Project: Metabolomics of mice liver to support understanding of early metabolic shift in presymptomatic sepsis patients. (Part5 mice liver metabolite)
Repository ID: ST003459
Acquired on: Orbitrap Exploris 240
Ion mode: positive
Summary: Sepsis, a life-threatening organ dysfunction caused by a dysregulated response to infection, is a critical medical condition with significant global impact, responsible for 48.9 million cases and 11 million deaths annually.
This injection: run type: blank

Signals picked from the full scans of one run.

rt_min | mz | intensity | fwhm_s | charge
1.39 | 68.129 | 1.2e5 | 3 | -
1.39 | 281.899 | 1.2e5 | 174 | -
1.39 | 66.115 | 1.1e5 | 3 | -
1.39 | 175.988 | 8.4e4 | 37 | -
1.39 | 75.969 | 7.9e4 | 5 | -
1.39 | 145.953 | 7.6e4 | 5 | -
1.39 | 77.965 | 5.4e4 | 5 | -
1.40 | 313.310 | 1.5e5 | 344 | -
1.40 | 72.937 | 1.1e5 | 58 | -
1.40 | 162.112 | 1.1e5 | 3 | -
1.40 | 136.986 | 9.8e4 | 21 | -
1.40 | 72.961 | 8.9e4 | 14 | -
1.40 | 193.151 | 7.1e4 | 3 | -
1.40 | 295.892 | 6.4e4 | 5 | -
1.40 | 445.798 | 5.9e4 | 6 | -
1.41 | 74.953 | 4.9e4 | 29 | -
1.42 | 400.800 | 1.2e5 | 59 | -
1.42 | 159.946 | 4.3e4 | 11 | -
1.44 | 114.066 | 9.1e4 | 16 | -
1.44 | 130.965 | 2.3e4 | 5 | -
1.47 | 252.144 | 8.5e4 | 4 | -
1.47 | 272.258 | 1.9e4 | 242 | -
1.50 | 235.894 | 2.6e4 | 7 | -
1.50 | 178.956 | 2.3e4 | 11 | -
1.52 | 136.953 | 8.2e4 | 13 | -
1.52 | 90.948 | 8.1e4 | 27 | -
1.52 | 99.964 | 2.0e4 | 28 | -
1.52 | 217.884 | 2.0e4 | 22 | -
1.54 | 177.956 | 2.1e5 | 33 | -
1.54 | 280.905 | 3.8e4 | 13 | -
1.55 | 462.825 | 4.4e5 | 28 | 1
1.55 | 252.144 | 3.1e5 | 2 | -
1.55 | 163.940 | 2.0e5 | 6 | -
1.55 | 480.836 | 1.9e5 | 4 | -
1.55 | 144.102 | 1.7e5 | 3 | -
1.55 | 134.961 | 1.6e5 | 27 | -
1.55 | 484.828 | 1.4e5 | 28 | -
1.55 | 463.809 | 1.3e5 | 3 | -
1.55 | 112.050 | 1.3e5 | 3 | -
1.55 | 119.959 | 1.3e5 | 35 | -
1.55 | 470.812 | 1.2e5 | 4 | -
1.55 | 252.897 | 1.0e5 | 35 | -
1.55 | 460.830 | 9.0e4 | 29 | -
1.55 | 482.835 | 8.7e4 | 6 | -
1.55 | 481.819 | 8.3e4 | 4 | -
1.55 | 181.951 | 8.0e4 | 8 | -
1.55 | 164.948 | 7.7e4 | 30 | -
1.55 | 467.801 | 6.5e4 | 152 | -
1.55 | 180.967 | 6.4e4 | 7 | -
1.55 | 488.822 | 6.4e4 | 4 | -
1.55 | 485.811 | 6.0e4 | 39 | -
1.55 | 505.831 | 5.8e4 | 15 | -
1.55 | 309.871 | 5.7e4 | 3 | -
1.55 | 279.884 | 4.6e4 | 4 | -
1.55 | 126.055 | 4.2e4 | 155 | -
1.55 | 294.884 | 4.1e4 | 27 | -
1.55 | 158.977 | 3.9e4 | 3 | -
1.55 | 478.840 | 3.8e4 | 4 | -
1.55 | 471.795 | 3.7e4 | 5 | -
1.55 | 160.961 | 3.7e4 | 4 | -
1.55 | 389.808 | 3.4e4 | 11 | -
1.55 | 465.807 | 3.2e4 | 8 | -
1.55 | 271.897 | 2.7e4 | 10 | -
1.55 | 408.788 | 2.6e4 | 7 | -
1.55 | 487.838 | 2.6e4 | 7 | -
1.55 | 145.930 | 2.5e4 | 5 | -
1.55 | 425.814 | 2.4e4 | 5 | -
1.55 | 483.817 | 2.4e4 | 10 | -
1.55 | 439.785 | 2.4e4 | 30 | -
1.55 | 399.804 | 2.4e4 | 31 | -
1.55 | 275.889 | 2.3e4 | 32 | -
1.55 | 308.887 | 2.3e4 | 3 | -
1.55 | 479.852 | 2.2e4 | 16 | -
1.55 | 274.858 | 2.1e4 | 9 | -
1.55 | 152.972 | 2.1e4 | 9 | -
1.55 | 135.945 | 2.0e4 | 9 | -
1.55 | 401.802 | 2.0e4 | 56 | -
1.56 | 172.992 | 1.7e5 | 27 | -
1.56 | 114.066 | 8.8e4 | 16 | -
1.56 | 154.982 | 4.2e4 | 30 | -
1.56 | 94.065 | 4.2e4 | 5 | -
1.56 | 144.997 | 3.7e4 | 22 | -
1.56 | 466.819 | 2.6e4 | 15 | -
1.56 | 426.798 | 2.4e4 | 5 | -
1.56 | 172.008 | 2.2e4 | 25 | -
1.57 | 103.050 | 4.7e4 | 16 | -
1.59 | 166.050 | 3.6e4 | 115 | -
1.59 | 169.097 | 2.4e4 | 10 | -
1.60 | 213.207 | 3.4e4 | 51 | -
1.61 | 365.105 | 6.1e4 | 4 | -
1.62 | 360.150 | 3.0e4 | 4 | -
1.62 | 118.962 | 2.4e4 | 176 | -
1.68 | 257.211 | 1.9e4 | 145 | -
1.76 | 398.805 | 2.4e4 | 45 | -
1.83 | 203.223 | 9.7e4 | 187 | -
1.83 | 432.820 | 2.2e4 | 17 | -
1.85 | 258.901 | 2.8e4 | 48 | -
1.86 | 254.139 | 3.6e4 | 13 | -
1.86 | 429.824 | 2.6e4 | 33 | -
1.86 | 166.987 | 2.1e4 | 92 | -
1.86 | 173.029 | 2.0e4 | 20 | -
1.86 | 277.881 | 2.0e4 | 23 | -
1.87 | 93.055 | 2.4e4 | 18 | -
1.87 | 265.112 | 2.2e4 | 3 | -
1.88 | 431.819 | 1.0e5 | 24 | -
1.89 | 149.961 | 4.0e4 | 41 | -
1.89 | 137.046 | 3.7e4 | 97 | -
1.89 | 677.335 | 3.1e4 | 101 | -
1.89 | 322.916 | 3.1e4 | 62 | -
1.89 | 119.070 | 2.9e4 | 18 | -
1.89 | 102.972 | 2.2e4 | 14 | -
1.89 | 184.118 | 2.1e4 | 16 | -
1.91 | 167.091 | 2.8e5 | 21 | 1
1.91 | 159.013 | 1.0e5 | 43 | -
1.91 | 149.081 | 3.0e4 | 17 | -
1.91 | 324.053 | 2.0e4 | 7 | -
1.92 | 113.060 | 1.5e5 | 158 | -
1.92 | 75.044 | 4.1e4 | 16 | -
1.92 | 225.126 | 3.7e4 | 9 | -
1.94 | 189.073 | 1.5e5 | 17 | 1
1.97 | 132.958 | 2.7e5 | 43 | -
1.97 | 150.969 | 1.8e5 | 42 | -
1.97 | 88.968 | 3.2e4 | 18 | -
1.97 | 103.979 | 2.3e4 | 39 | -
1.98 | 163.977 | 3.0e4 | 32 | -
1.98 | 260.878 | 2.1e4 | 56 | -
1.98 | 131.961 | 1.9e4 | 38 | -
2.02 | 104.963 | 8.2e4 | 47 | -
2.03 | 88.968 | 2.8e4 | 9 | -
2.08 | 294.920 | 2.4e4 | 94 | -
2.09 | 114.066 | 7.5e4 | 6 | -
2.14 | 146.118 | 3.9e5 | 5 | 1
2.17 | 114.066 | 8.4e4 | 23 | -
2.18 | 97.966 | 4.4e4 | 153 | -
2.21 | 467.746 | 2.4e4 | 154 | -
2.21 | 88.968 | 2.3e4 | 21 | -
2.22 | 131.975 | 2.3e4 | 169 | -
2.23 | 141.959 | 1.4e5 | 6 | -
2.23 | 159.969 | 7.2e4 | 6 | -
2.23 | 113.964 | 4.8e4 | 7 | -
2.26 | 185.185 | 4.6e4 | 5 | -
2.40 | 306.895 | 2.5e4 | 155 | -
2.42 | 152.107 | 3.5e4 | 36 | -
2.60 | 176.000 | 2.4e4 | 118 | -
2.68 | 114.066 | 7.6e4 | 10 | -
2.69 | 69.045 | 4.3e5 | 87 | -
2.74 | 114.066 | 7.9e4 | 25 | -
2.74 | 136.076 | 2.6e4 | 245 | -
2.85 | 88.076 | 2.2e5 | 48 | -
2.93 | 192.159 | 2.6e4 | 5 | -
2.94 | 107.974 | 5.1e4 | 121 | -
2.95 | 271.871 | 2.6e4 | 154 | -
3.28 | 119.959 | 1.3e5 | 105 | -
3.28 | 265.875 | 2.2e4 | 155 | -
3.28 | 284.884 | 2.0e4 | 104 | -
3.28 | 262.892 | 2.0e4 | 152 | -
3.38 | 118.959 | 4.2e4 | 210 | -
3.44 | 136.953 | 7.0e4 | 127 | -
3.51 | 114.066 | 7.5e4 | 26 | -
3.54 | 152.057 | 2.6e4 | 8 | -
3.56 | 336.803 | 6.0e4 | 148 | -
3.56 | 314.314 | 3.5e4 | 236 | -
3.56 | 582.658 | 2.3e4 | 138 | -
3.60 | 114.066 | 7.4e4 | 5 | -
3.60 | 266.873 | 3.0e4 | 118 | -
3.61 | 93.980 | 2.4e4 | 127 | -
3.62 | 87.968 | 5.9e4 | 152 | -
3.62 | 235.894 | 2.7e4 | 108 | -
3.63 | 114.066 | 7.5e4 | 4 | -
3.63 | 177.972 | 2.8e4 | 145 | -
3.66 | 280.905 | 3.3e4 | 124 | -
3.68 | 481.725 | 4.0e4 | 156 | -
3.70 | 318.792 | 7.5e4 | 183 | -
3.70 | 464.723 | 6.1e4 | 148 | -
3.70 | 283.900 | 3.0e4 | 128 | -
3.71 | 261.894 | 3.9e4 | 130 | -
3.71 | 267.885 | 2.1e4 | 143 | -
3.73 | 266.912 | 2.4e4 | 215 | -
3.76 | 134.961 | 8.8e4 | 114 | -
3.76 | 262.878 | 4.9e4 | 155 | -
3.77 | 114.066 | 7.3e4 | 7 | -
3.80 | 117.946 | 2.0e4 | 105 | -
3.81 | 217.884 | 2.4e4 | 99 | -
3.83 | 583.745 | 2.0e4 | 96 | -
3.87 | 462.727 | 1.9e4 | 148 | -
3.92 | 139.965 | 3.7e4 | 126 | -
3.94 | 137.970 | 8.8e4 | 127 | -
3.94 | 133.974 | 3.0e4 | 140 | -
3.96 | 257.248 | 1.1e5 | 315 | -
4.00 | 95.153 | 1.7e5 | 2 | -
4.01 | 159.946 | 4.0e4 | 104 | -
4.01 | 264.071 | 2.4e4 | 4 | -
4.01 | 71.973 | 2.2e4 | 49 | -
4.02 | 477.391 | 8.0e4 | 4 | -
4.02 | 360.025 | 6.4e4 | 6 | -
4.02 | 487.945 | 6.1e4 | 5 | -
4.02 | 164.147 | 5.9e4 | 5 | -
4.02 | 382.239 | 5.4e4 | 4 | -
4.02 | 337.241 | 4.5e4 | 4 | -
4.02 | 483.172 | 3.2e4 | 3 | -
4.02 | 259.092 | 2.9e4 | 5 | -
4.02 | 458.941 | 2.8e4 | 5 | -
4.02 | 260.100 | 2.6e4 | 4 | -
4.02 | 273.108 | 2.4e4 | 4 | -
4.02 | 410.002 | 2.3e4 | 4 | -
4.03 | 242.089 | 3.9e5 | 5 | 1
4.03 | 359.041 | 6.6e4 | 5 | -
4.03 | 287.087 | 4.9e4 | 5 | -
4.03 | 383.247 | 4.3e4 | 4 | -
4.03 | 221.113 | 3.5e4 | 5 | -
4.03 | 240.094 | 2.4e4 | 4 | -
4.03 | 283.093 | 2.2e4 | 5 | -
4.03 | 342.015 | 2.0e4 | 5 | -
4.05 | 69.045 | 3.5e5 | 4 | -
4.05 | 113.060 | 1.4e5 | 5 | -
4.05 | 241.083 | 6.9e4 | 6 | -
4.06 | 94.147 | 9.3e4 | 5 | -
4.07 | 140.152 | 1.5e5 | 5 | -
4.08 | 139.146 | 2.1e4 | 5 | -
4.10 | 178.956 | 2.2e4 | 105 | -
4.11 | 346.009 | 2.5e4 | 23 | -
4.12 | 252.144 | 9.5e4 | 25 | 1
4.15 | 306.895 | 1.9e4 | 71 | -
4.16 | 180.967 | 3.2e4 | 15 | -
4.17 | 181.951 | 3.7e4 | 15 | -
4.17 | 460.830 | 3.5e4 | 13 | -
4.17 | 281.876 | 2.9e4 | 124 | -
4.17 | 97.966 | 2.7e4 | 13 | -
4.19 | 114.066 | 8.4e4 | 25 | -
4.19 | 96.982 | 5.7e4 | 43 | -
4.19 | 94.065 | 5.3e4 | 6 | -
4.19 | 480.836 | 4.8e4 | 15 | -
4.19 | 98.980 | 2.6e4 | 47 | -
4.19 | 383.801 | 2.5e4 | 24 | -
4.19 | 258.251 | 2.2e4 | 186 | -
4.19 | 521.721 | 2.1e4 | 26 | -
4.20 | 162.956 | 2.5e5 | 117 | -
4.20 | 462.825 | 1.3e5 | 12 | 1
4.20 | 79.956 | 9.9e4 | 60 | -
4.20 | 470.812 | 9.2e4 | 17 | 1
4.20 | 163.940 | 9.1e4 | 117 | -
4.20 | 482.835 | 4.5e4 | 9 | -
4.20 | 116.962 | 4.4e4 | 176 | -
4.20 | 463.808 | 3.2e4 | 10 | -
4.20 | 461.829 | 2.3e4 | 16 | -
4.20 | 104.951 | 2.2e4 | 21 | -
4.20 | 583.745 | 2.2e4 | 57 | -
4.20 | 349.811 | 2.2e4 | 46 | -
4.21 | 90.971 | 1.2e5 | 31 | -
4.21 | 484.828 | 1.2e5 | 27 | 1
4.21 | 485.811 | 7.4e4 | 53 | -
4.21 | 467.801 | 6.8e4 | 31 | -
4.21 | 381.800 | 6.2e4 | 58 | -
4.21 | 488.822 | 5.2e4 | 14 | -
4.21 | 294.908 | 3.8e4 | 35 | -
4.21 | 471.796 | 3.1e4 | 10 | -
4.21 | 509.721 | 2.6e4 | 54 | -
4.21 | 166.988 | 2.4e4 | 53 | -
4.21 | 465.807 | 2.0e4 | 8 | -
4.22 | 265.889 | 5.2e4 | 245 | -
4.22 | 240.123 | 3.1e4 | 7 | -
4.22 | 279.884 | 3.0e4 | 15 | -
4.22 | 466.818 | 2.6e4 | 16 | -
4.22 | 487.838 | 2.3e4 | 10 | -
4.22 | 426.798 | 2.1e4 | 11 | -
4.23 | 118.966 | 1.8e5 | 43 | -
4.23 | 148.977 | 1.8e5 | 80 | -
4.23 | 119.959 | 1.6e5 | 15 | -
4.23 | 178.123 | 3.6e4 | 10 | -
4.24 | 73.969 | 3.0e5 | 155 | -
4.24 | 130.965 | 2.3e4 | 38 | -
4.24 | 236.150 | 2.1e4 | 6 | -
4.26 | 254.139 | 1.1e5 | 5 | 1
4.26 | 103.050 | 9.3e4 | 12 | -
4.26 | 127.073 | 2.5e4 | 8 | -
4.27 | 125.032 | 3.1e4 | 10 | -
4.28 | 114.066 | 7.9e4 | 5 | -
4.28 | 90.055 | 4.9e4 | 185 | -
4.28 | 204.089 | 2.5e4 | 243 | -
4.29 | 137.046 | 1.0e5 | 4 | -
4.29 | 363.790 | 7.8e4 | 86 | -
4.29 | 88.968 | 5.0e4 | 7 | -
4.29 | 279.055 | 3.7e4 | 7 | -
4.29 | 675.251 | 3.4e4 | 4 | -
4.29 | 324.053 | 3.4e4 | 7 | -
4.30 | 84.044 | 1.8e5 | 161 | 1
4.30 | 225.126 | 1.1e5 | 6 | -
4.30 | 102.055 | 5.0e4 | 341 | -
4.30 | 162.112 | 4.6e4 | 21 | -
4.30 | 165.055 | 4.0e4 | 7 | -
4.30 | 102.972 | 3.5e4 | 14 | -
4.30 | 101.107 | 3.2e4 | 20 | -
4.30 | 120.058 | 3.0e4 | 6 | -
4.30 | 216.098 | 2.9e4 | 9 | -
4.30 | 171.169 | 2.5e4 | 14 | -
4.30 | 138.981 | 2.4e4 | 158 | -
4.30 | 219.982 | 2.0e4 | 4 | -
4.31 | 295.891 | 6.8e4 | 79 | -
4.31 | 142.098 | 2.6e4 | 8 | -
4.33 | 167.082 | 2.4e4 | 81 | -
4.34 | 277.881 | 2.6e4 | 80 | -
4.34 | 143.107 | 1.9e4 | 17 | -
4.35 | 184.118 | 4.9e4 | 13 | -
4.35 | 93.055 | 4.6e4 | 16 | -
4.35 | 205.047 | 2.9e4 | 16 | -
4.37 | 146.118 | 4.1e5 | 9 | 1
4.37 | 119.959 | 1.5e5 | 123 | -
4.37 | 75.044 | 9.2e4 | 14 | -
4.37 | 119.070 | 6.8e4 | 14 | -
4.39 | 260.878 | 2.7e4 | 66 | -
4.40 | 114.066 | 8.4e4 | 7 | -
4.40 | 190.077 | 3.7e4 | 12 | -
4.40 | 155.107 | 2.0e4 | 244 | -
4.41 | 150.091 | 3.6e4 | 9 | -
4.47 | 192.159 | 2.6e4 | 15 | -
4.49 | 190.988 | 2.5e4 | 80 | -
4.50 | 73.969 | 1.8e5 | 55 | -
4.50 | 422.804 | 4.0e4 | 85 | -
4.50 | 267.896 | 2.4e4 | 79 | -
4.50 | 206.121 | 2.3e4 | 11 | -
4.52 | 192.138 | 2.0e4 | 7 | -
4.53 | 511.200 | 7.1e4 | 5 | 2
4.53 | 513.678 | 4.7e4 | 4 | -
4.53 | 100.039 | 2.4e4 | 82 | -
4.53 | 146.092 | 2.1e4 | 10 | -
4.58 | 170.081 | 2.1e5 | 5 | -
4.58 | 152.071 | 6.1e4 | 41 | -
4.58 | 130.050 | 4.2e4 | 50 | -
4.58 | 194.129 | 2.2e4 | 5 | -
4.58 | 189.978 | 2.1e4 | 76 | -
4.60 | 431.819 | 8.0e4 | 79 | -
4.60 | 268.154 | 4.8e4 | 10 | -
4.61 | 150.055 | 3.8e4 | 23 | -
4.61 | 241.128 | 3.4e4 | 14 | -
4.62 | 263.110 | 2.0e4 | 12 | -
4.63 | 96.044 | 1.8e5 | 64 | 1
4.64 | 136.062 | 1.6e5 | 44 | -
4.64 | 112.051 | 1.2e5 | 24 | -
4.64 | 109.076 | 2.9e4 | 38 | -
4.64 | 132.066 | 2.4e4 | 85 | -
4.67 | 266.139 | 4.1e4 | 15 | -
4.67 | 152.057 | 3.8e4 | 20 | -
4.68 | 210.112 | 1.7e5 | 9 | 1
4.68 | 156.113 | 2.0e4 | 19 | -
4.69 | 202.180 | 2.7e5 | 8 | 1
4.70 | 124.097 | 3.1e4 | 19 | -
4.70 | 143.081 | 2.5e4 | 79 | -
4.72 | 89.071 | 7.1e4 | 80 | -
4.72 | 194.108 | 4.5e4 | 9 | -
4.72 | 129.052 | 3.3e4 | 14 | -
4.72 | 253.216 | 2.5e4 | 88 | -
4.73 | 252.123 | 1.9e5 | 9 | 1
4.73 | 250.144 | 1.6e5 | 8 | 1
4.73 | 123.092 | 9.6e4 | 24 | -
4.73 | 94.065 | 4.4e4 | 9 | -
4.73 | 282.170 | 2.7e4 | 13 | -
4.73 | 185.165 | 2.6e4 | 4 | -
4.73 | 194.102 | 1.9e4 | 14 | -
4.74 | 114.066 | 9.2e4 | 24 | -
4.74 | 163.061 | 3.1e4 | 11 | -
4.74 | 224.142 | 2.3e4 | 27 | -
4.75 | 195.115 | 2.8e4 | 9 | -
4.76 | 158.154 | 1.6e5 | 14 | 1
4.76 | 135.044 | 5.6e4 | 8 | -
4.76 | 110.096 | 2.5e4 | 25 | -
4.78 | 172.170 | 7.4e4 | 8 | -
4.78 | 264.123 | 3.3e4 | 12 | -
4.78 | 129.102 | 2.2e4 | 55 | -
4.79 | 139.050 | 8.2e4 | 19 | -
4.79 | 103.979 | 5.0e4 | 122 | -
4.80 | 121.040 | 4.4e4 | 19 | -
4.80 | 201.123 | 2.0e4 | 243 | -
4.81 | 192.087 | 4.2e4 | 10 | -
4.81 | 166.123 | 2.3e4 | 20 | -
4.82 | 236.128 | 3.3e5 | 12 | 1
4.85 | 212.113 | 1.9e4 | 20 | -
4.87 | 177.076 | 8.5e4 | 19 | -
4.87 | 431.778 | 3.4e4 | 76 | -
4.87 | 163.123 | 2.9e4 | 7 | -
4.87 | 135.065 | 2.3e4 | 26 | -
4.87 | 182.009 | 2.0e4 | 243 | -
4.90 | 217.068 | 1.1e5 | 18 | -
4.90 | 218.139 | 2.9e4 | 8 | -
4.90 | 99.055 | 2.0e4 | 86 | -
4.91 | 157.047 | 2.3e4 | 22 | -
4.92 | 160.108 | 3.7e4 | 11 | -
4.94 | 238.144 | 3.0e5 | 14 | -
4.94 | 117.055 | 1.4e5 | 21 | -
4.96 | 166.072 | 2.2e4 | 20 | -
4.97 | 178.123 | 1.2e5 | 10 | 1
4.97 | 168.102 | 3.4e4 | 12 | -
4.98 | 159.013 | 1.0e5 | 112 | -
4.98 | 429.824 | 2.3e4 | 78 | -
5.02 | 114.066 | 8.6e4 | 15 | -
5.02 | 122.974 | 3.5e4 | 46 | -
5.02 | 156.138 | 3.0e4 | 10 | -
5.04 | 282.170 | 5.7e4 | 7 | -
5.04 | 372.257 | 2.1e4 | 244 | -
5.04 | 283.175 | 2.0e4 | 54 | -
5.07 | 181.107 | 3.9e4 | 12 | -
